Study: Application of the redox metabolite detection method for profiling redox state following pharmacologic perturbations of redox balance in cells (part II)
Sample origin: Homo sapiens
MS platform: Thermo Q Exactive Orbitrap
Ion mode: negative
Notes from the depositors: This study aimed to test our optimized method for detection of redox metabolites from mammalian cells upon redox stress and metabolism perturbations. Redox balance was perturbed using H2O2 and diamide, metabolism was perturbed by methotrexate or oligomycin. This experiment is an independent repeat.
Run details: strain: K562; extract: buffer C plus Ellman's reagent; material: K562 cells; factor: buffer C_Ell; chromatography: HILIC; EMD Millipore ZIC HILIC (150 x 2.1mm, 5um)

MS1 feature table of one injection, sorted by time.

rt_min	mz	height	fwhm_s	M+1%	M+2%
8.54	144.870	5.3e5	13	-	-
8.54	130.889	4.6e5	9	-	-
8.54	146.867	4.5e5	11	-	-
8.54	72.943	3.7e5	13	-	-
8.54	128.892	3.4e5	9	-	-
8.54	241.060	3.1e5	11	-	-
8.54	145.003	2.6e5	13	-	-
8.54	70.946	2.5e5	13	-	-
8.54	321.048	2.1e5	13	-	-
8.54	239.077	1.7e5	13	-	-
8.54	148.864	1.6e5	9	-	-
8.54	261.062	1.5e5	20	-	-
8.54	118.015	1.5e5	9	-	-
8.54	403.094	1.4e5	17	-	-
8.54	319.006	1.4e5	6	-	-
8.54	131.024	1.3e5	17	-	-
8.54	226.975	1.2e5	6	-	-
8.54	144.994	1.1e5	9	-	-
8.54	561.098	1.0e5	6	-	-
8.54	366.971	9.6e4	11	-	-
8.54	358.126	9.4e4	6	-	-
8.54	256.050	7.4e4	6	-	-
8.56	561.971	6.8e4	15	-	-
8.58	215.042	8.1e5	15	-	-
8.58	182.010	8.0e5	26	-	-
8.58	105.019	6.9e5	19	-	-
8.58	215.019	6.4e5	11	-	-
8.58	170.833	4.4e5	13	-	-
8.58	160.842	3.8e5	19	-	-
8.58	233.044	3.1e5	7	-	-
8.58	134.046	2.9e5	13	-	-
8.58	168.837	2.4e5	11	-	-
8.58	84.009	2.1e5	49	-	-
8.58	242.007	1.9e5	6	-	-
8.58	230.004	1.6e5	6	-	-
8.58	214.948	1.5e5	11	-	-
8.58	291.072	1.2e5	6	-	-
8.58	280.104	1.1e5	9	-	-
8.58	547.089	1.1e5	9	-	-
8.58	270.798	9.6e4	4	-	-
8.58	435.018	9.0e4	4	-	-
8.61	217.019	5.0e5	9	-	-
8.61	174.041	3.5e5	17	-	-
8.61	124.988	2.9e5	19	-	-
8.61	112.012	2.8e5	19	-	-
8.61	563.950	2.6e5	9	12	4
8.61	364.992	1.7e5	13	-	-
8.61	347.076	1.4e5	11	-	-
8.61	243.057	1.3e5	9	-	-
8.61	534.220	1.3e5	9	64	-
8.61	371.020	1.3e5	21	-	-
8.61	297.154	1.2e5	6	-	-
8.61	671.055	1.1e5	6	-	-
8.61	235.041	1.1e5	9	-	-
8.61	275.014	1.0e5	9	-	-
8.63	257.982	5.6e5	6	-	-
8.63	426.938	1.7e5	6	-	-
8.63	259.985	1.6e5	9	-	-
8.63	350.976	8.8e4	9	-	-
8.65	366.110	1.0e6	25	-	-
8.65	130.023	8.0e5	47	-	-
8.65	88.004	7.8e5	43	-	-
8.65	226.985	7.1e5	17	-	-
8.65	286.003	4.8e5	10	-	-
8.65	215.049	4.5e5	11	-	-
8.65	229.002	3.4e5	11	-	-
8.65	74.025	2.6e5	15	-	-
8.65	223.997	2.4e5	7	-	-
8.65	295.073	1.7e5	11	-	-
8.65	323.063	1.6e5	13	-	-
8.65	574.095	1.4e5	9	-	-
8.65	270.946	1.4e5	7	-	-
8.65	350.031	1.2e5	10	-	-
8.65	239.963	1.1e5	6	-	-
8.65	227.951	9.5e4	4	-	-
8.65	231.051	9.1e4	6	-	-
8.65	277.944	8.9e4	4	-	-
8.65	410.041	7.9e4	6	-	-
8.65	364.119	6.9e4	6	-	-
8.67	439.149	4.6e5	14	19	-
8.67	547.170	1.3e5	9	-	-
8.69	197.808	6.6e5	11	-	-
8.69	195.811	5.1e5	11	-	-
8.69	228.064	3.7e5	14	-	-
8.69	199.805	2.9e5	13	-	-
8.69	305.052	2.8e5	14	5	-
8.69	355.052	2.7e5	12	-	-
8.69	298.115	1.8e5	14	-	-
8.69	129.056	1.4e5	34	-	-
8.69	369.122	1.3e5	9	-	-
8.69	229.083	1.3e5	6	-	-
8.69	427.128	1.2e5	6	-	-
8.69	481.101	1.2e5	9	-	-
8.69	137.987	1.0e5	28	-	-
8.69	272.944	8.5e4	9	-	-
8.69	277.145	8.0e4	11	-	-
8.69	411.014	7.7e4	6	-	-
8.69	343.089	7.7e4	9	-	-
8.69	225.995	7.6e4	6	-	-
8.69	310.079	7.4e4	6	-	-
